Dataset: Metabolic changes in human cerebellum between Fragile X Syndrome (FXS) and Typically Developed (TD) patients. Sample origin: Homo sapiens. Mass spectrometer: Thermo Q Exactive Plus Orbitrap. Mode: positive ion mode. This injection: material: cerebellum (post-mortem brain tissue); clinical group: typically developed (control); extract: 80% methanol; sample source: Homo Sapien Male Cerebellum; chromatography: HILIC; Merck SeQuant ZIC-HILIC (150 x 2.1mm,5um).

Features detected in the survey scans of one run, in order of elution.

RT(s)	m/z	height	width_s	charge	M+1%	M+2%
628	931.755	5.7e4	15	-	-	-
628	212.106	5.5e4	10	-	-	-
628	447.039	5.4e4	12	-	-	-
628	263.087	3.6e4	9	-	-	-
628	269.077	3.4e4	7	-	-	-
628	158.045	3.4e4	7	-	-	-
628	98.072	3.3e4	50	-	-	-
628	140.107	2.8e4	95	-	-	-
628	241.082	2.6e4	6	-	-	-
628	137.025	2.3e4	12	-	-	-
630	277.103	8.9e4	12	-	-	-
630	349.062	7.2e4	13	-	-	-
630	847.140	6.2e4	15	-	-	-
630	212.164	3.2e4	26	-	-	-
630	168.102	2.4e4	13	-	-	-
631	664.539	5.9e4	23	-	-	-
631	189.122	3.3e4	66	-	-	-
631	134.118	3.1e4	18	-	-	-
633	712.006	1.3e5	6	-	-	-
633	711.864	9.2e4	9	-	-	-
633	766.930	8.6e4	9	-	-	-
633	664.673	5.0e4	16	-	-	-
633	712.507	3.6e4	9	-	-	-
633	150.091	3.0e4	53	-	-	-
633	202.144	3.0e4	9	-	-	-
633	336.882	2.9e4	23	-	-	-
634	242.642	1.0e5	13	-	-	-
634	830.589	8.9e4	38	-	-	-
636	830.506	9.3e4	13	-	-	-
636	315.889	2.8e4	23	-	-	-
636	228.123	2.0e4	18	-	-	-
637	766.776	1.4e5	22	-	-	-
637	258.279	2.7e4	22	-	-	-
637	160.116	2.2e4	50	-	-	-
638	830.840	5.0e4	25	-	-	-
638	306.094	4.8e4	9	-	-	-
638	180.904	4.0e4	67	-	-	-
638	307.150	3.8e4	9	-	-	-
638	320.975	2.5e4	7	-	-	-
640	129.066	1.5e5	6	-	-	-
